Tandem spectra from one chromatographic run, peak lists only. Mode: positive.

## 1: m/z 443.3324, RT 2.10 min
**HIGH [>50%]** 443.330
**LOW [<15%]** 69.070 237.042 258.911 322.956 345.209

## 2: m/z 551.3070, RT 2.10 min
**HIGH [>50%]** 534.284
**MID [15-50%]** 119.085 120.087 551.303
**LOW [<15%]** 121.092 133.065 265.122 265.140 399.216 413.184 413.204 533.273

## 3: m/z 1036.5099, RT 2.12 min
**HIGH [>50%]** 531.274 1036.505
**MID [15-50%]** 548.303
**LOW [<15%]** 119.086 133.068 263.133 397.205 411.171

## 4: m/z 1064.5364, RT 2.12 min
**HIGH [>50%]** 576.331
**LOW [<15%]** 88.109 119.092 531.261 531.276 533.331 1004.579 1064.524

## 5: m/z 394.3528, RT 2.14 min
**HIGH [>50%]** 195.123 377.327 394.357
**MID [15-50%]** 89.062 133.086
**LOW [<15%]** 71.085 107.071 151.094 167.081 177.113 295.189 295.212 311.207 335.167 353.200

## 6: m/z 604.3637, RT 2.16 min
**HIGH [>50%]** 604.361
**MID [15-50%]** 531.277
**LOW [<15%]** 74.098 74.105 397.205 440.157

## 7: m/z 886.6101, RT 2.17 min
**HIGH [>50%]** 869.577 886.611
**MID [15-50%]** 355.283 869.604
**LOW [<15%]** 309.282 719.486 763.507 766.333 845.626

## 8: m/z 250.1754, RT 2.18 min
**HIGH [>50%]** 124.085 166.135 208.181
**MID [15-50%]** 209.085 215.127 233.003
**LOW [<15%]** 95.083 125.105 209.050 215.092

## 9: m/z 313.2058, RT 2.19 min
**HIGH [>50%]** 91.054 149.022 295.190
**MID [15-50%]** 205.082 295.204
**LOW [<15%]** 55.060 59.064 65.045 82.067 121.027

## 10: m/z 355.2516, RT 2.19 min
**HIGH [>50%]** 295.195
**LOW [<15%]** 296.194 313.209

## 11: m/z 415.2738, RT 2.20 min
**HIGH [>50%]** 295.195
**LOW [<15%]** 91.054 119.082 119.087 296.210 297.197 313.207 355.157 355.215 355.249 397.307 415.272

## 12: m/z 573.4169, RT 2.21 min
**HIGH [>50%]** 453.186 573.422
**MID [15-50%]** 513.156 513.196 513.232
**LOW [<15%]** 384.153 453.229 469.158 471.138 531.151 532.145

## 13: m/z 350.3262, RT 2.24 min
**HIGH [>50%]** 151.096 333.302
**MID [15-50%]** 89.062 208.147 267.149 333.008
**LOW [<15%]** 83.086 88.117 98.989 107.072 113.057 131.085 133.086 165.107 207.146 230.039 233.092 255.005 267.179 267.195 267.215 277.218 289.263 290.046 292.229 331.952 332.309 333.271

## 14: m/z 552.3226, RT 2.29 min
**HIGH [>50%]** 455.139 552.315
**MID [15-50%]** 88.115 511.204 535.307 552.327
**LOW [<15%]** 223.059 331.151 341.016 492.221 517.379

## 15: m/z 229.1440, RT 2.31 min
**HIGH [>50%]** 127.958 188.014 211.129 229.144
**MID [15-50%]** 59.062 147.123 212.111
**LOW [<15%]** 55.982 129.047

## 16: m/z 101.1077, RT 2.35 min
**HIGH [>50%]** 101.110
**MID [15-50%]** 59.065
**LOW [<15%]** 55.056 59.072 60.044 84.085 84.093

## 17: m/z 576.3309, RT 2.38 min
**HIGH [>50%]** 531.272 576.333
**MID [15-50%]** 119.086
**LOW [<15%]** 74.099 133.062 235.147 237.162 263.131 263.137 397.199 411.170 411.194

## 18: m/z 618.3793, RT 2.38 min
**HIGH [>50%]** 336.188
**MID [15-50%]** 88.113

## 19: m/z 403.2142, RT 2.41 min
**HIGH [>50%]** 403.211
**LOW [<15%]** 175.147 321.210 335.128 343.047

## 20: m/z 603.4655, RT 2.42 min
**HIGH [>50%]** 321.210 603.465
**LOW [<15%]** 101.106 339.218

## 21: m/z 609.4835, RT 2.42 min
**HIGH [>50%]** 327.228
**LOW [<15%]** 59.061 492.247 505.215 547.247

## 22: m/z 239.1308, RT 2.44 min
**HIGH [>50%]** 239.131
**MID [15-50%]** 163.073
**LOW [<15%]** 84.078 84.085 89.061 105.035 155.083 180.976

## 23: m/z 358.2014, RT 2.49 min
**HIGH [>50%]** 341.094
**MID [15-50%]** 256.965 358.204
**LOW [<15%]** 165.067 165.080 313.150

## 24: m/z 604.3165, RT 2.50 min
**HIGH [>50%]** 604.320
**MID [15-50%]** 74.098
**LOW [<15%]** 119.085

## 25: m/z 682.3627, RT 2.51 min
**HIGH [>50%]** 682.364
**MID [15-50%]** 637.305
**LOW [<15%]** 393.089 525.179 581.243

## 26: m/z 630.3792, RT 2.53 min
**HIGH [>50%]** 531.271 630.375
**MID [15-50%]** 119.087 397.199
**LOW [<15%]** 83.086 100.113 133.074 263.138

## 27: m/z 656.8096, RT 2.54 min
**HIGH [>50%]** 639.311
**MID [15-50%]** 583.248 637.305
**LOW [<15%]** 337.026 338.026 339.030 393.087 394.091 395.092 471.126 525.182 526.181 527.189 581.244 582.246 638.312 640.317 654.337 656.811

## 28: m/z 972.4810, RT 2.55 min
**HIGH [>50%]** 637.305
**MID [15-50%]** 581.243 654.333 972.478
**LOW [<15%]** 525.184 638.310

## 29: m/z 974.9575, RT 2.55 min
**HIGH [>50%]** 637.306 659.287 974.965
**MID [15-50%]** 581.246 638.308 654.334
**LOW [<15%]** 337.028 525.168 525.188 582.244 583.230 583.270 639.310 640.312 641.323 655.338 656.321 656.345 657.357 658.352 660.290 966.456

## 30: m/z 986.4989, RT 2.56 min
**HIGH [>50%]** 637.303 682.361 986.496
**MID [15-50%]** 654.325
**LOW [<15%]** 337.019 525.179 581.238 581.262 638.315 659.280 660.279 675.266 676.258 683.363

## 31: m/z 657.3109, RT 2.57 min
**HIGH [>50%]** 640.316
**MID [15-50%]** 581.243 584.250 637.308 638.308
**LOW [<15%]** 337.020 338.028 339.029 393.086 525.180 526.183 527.187 528.191 582.248 583.252 639.314 648.793 654.339 655.338

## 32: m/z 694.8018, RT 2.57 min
**HIGH [>50%]** 579.534
**MID [15-50%]** 637.296
**LOW [<15%]** 59.064 81.073 581.260 637.329 656.272 686.285 686.301 694.796

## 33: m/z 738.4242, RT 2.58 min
**HIGH [>50%]** 738.415
**MID [15-50%]** 102.129 637.304
**LOW [<15%]** 60.083 100.116 101.111 102.093 393.089 525.175 581.202 581.235 581.257 659.281 659.319

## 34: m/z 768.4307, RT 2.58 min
**HIGH [>50%]** 132.138
**LOW [<15%]** 86.098 86.107 90.093 132.113

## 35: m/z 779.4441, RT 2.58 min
**HIGH [>50%]** 143.155
**LOW [<15%]** 142.121 143.119 659.257 659.288 659.310 719.270 719.313 737.304

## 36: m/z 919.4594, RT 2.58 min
**HIGH [>50%]** 531.282 637.315
**MID [15-50%]** 581.221 581.253 582.236 637.276 638.309 659.286
**LOW [<15%]** 397.201 525.187 548.298 638.292 654.338

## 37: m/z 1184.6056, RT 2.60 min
**HIGH [>50%]** 531.273 1184.600
**LOW [<15%]** 119.086 263.127 307.120 397.201 411.179 548.297 581.241 637.301 637.333 654.315 654.350

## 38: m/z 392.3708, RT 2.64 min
**HIGH [>50%]** 149.024 392.368
**MID [15-50%]** 150.025 279.162
**LOW [<15%]** 71.092 113.065 151.093 151.099 161.134 167.037 168.036 207.078 208.097 226.161 250.223 271.935 272.071 272.116 280.157 309.163 309.181 309.210 310.162 339.109 341.011 357.155 357.224 375.203

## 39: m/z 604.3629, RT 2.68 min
**HIGH [>50%]** 604.364
**LOW [<15%]** 74.100 119.086 397.197 531.260 531.291 587.402

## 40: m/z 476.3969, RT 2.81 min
**HIGH [>50%]** 400.336 418.345 459.278 476.396
**MID [15-50%]** 299.254 393.231 420.232 441.327 459.262
**LOW [<15%]** 59.067 89.063 177.105 307.118 308.114 364.176 372.117

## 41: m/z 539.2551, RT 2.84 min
**HIGH [>50%]** 539.254
**MID [15-50%]** 159.082 483.194
**LOW [<15%]** 77.040 107.047 107.051 107.055 131.052 131.083 131.090 141.071 144.059 145.062 175.016 231.079

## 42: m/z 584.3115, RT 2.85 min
**HIGH [>50%]** 539.253 584.313
**MID [15-50%]** 159.080
**LOW [<15%]** 107.049 131.083 133.061 144.062 145.062 175.014 231.080 253.122 401.886 431.347 483.176 483.194

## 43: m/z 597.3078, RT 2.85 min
**HIGH [>50%]** 597.305
**MID [15-50%]** 455.139
**LOW [<15%]** 59.064 426.928

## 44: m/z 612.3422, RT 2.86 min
**HIGH [>50%]** 612.338
**MID [15-50%]** 147.065 326.958 356.062 357.073 554.258
**LOW [<15%]** 74.097 207.034 355.074 487.080

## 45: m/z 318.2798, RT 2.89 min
**HIGH [>50%]** 133.097 205.124 216.942 283.249 301.161
**MID [15-50%]** 81.072 88.113 105.067 151.060 163.076 187.142 233.044 256.964 257.963 259.167 277.211 283.131 283.143 301.136 301.239
**LOW [<15%]** 121.047 128.952 131.088 161.132 172.939 197.920 300.156 300.195

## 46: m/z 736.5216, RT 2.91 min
**HIGH [>50%]** 736.519
**MID [15-50%]** 309.276 719.500
**LOW [<15%]** 55.056 89.062 100.108 408.308 437.334 553.256 595.219 719.462

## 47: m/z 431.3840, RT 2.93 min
**HIGH [>50%]** 431.386
**MID [15-50%]** 244.192
**LOW [<15%]** 67.055 81.071 88.113 93.072 119.090 131.083 149.136 163.151 173.132 175.151 181.160 191.139 192.162 193.159 198.190 200.204 209.158 209.179 211.172 226.180 227.186 228.197 244.249 244.258 371.289

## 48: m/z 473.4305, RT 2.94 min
**HIGH [>50%]** 88.113 473.434
**LOW [<15%]** 59.064 88.076 95.088 244.194

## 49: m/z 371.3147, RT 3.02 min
**HIGH [>50%]** 59.063
**MID [15-50%]** 88.115 129.056
**LOW [<15%]** 73.047 259.201

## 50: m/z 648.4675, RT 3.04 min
**HIGH [>50%]** 631.443 648.463
**MID [15-50%]** 309.274
**LOW [<15%]** 111.043 133.084 177.110 219.168 239.142 239.157 335.134 604.273

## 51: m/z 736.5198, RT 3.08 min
**HIGH [>50%]** 736.521
**MID [15-50%]** 719.469 719.500
**LOW [<15%]** 309.279 309.299 391.310 719.530

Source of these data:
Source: Homo sapiens
Material: white adipose tissue
Method: positive ion mode
Treatment: vehicle control (untreated)
Data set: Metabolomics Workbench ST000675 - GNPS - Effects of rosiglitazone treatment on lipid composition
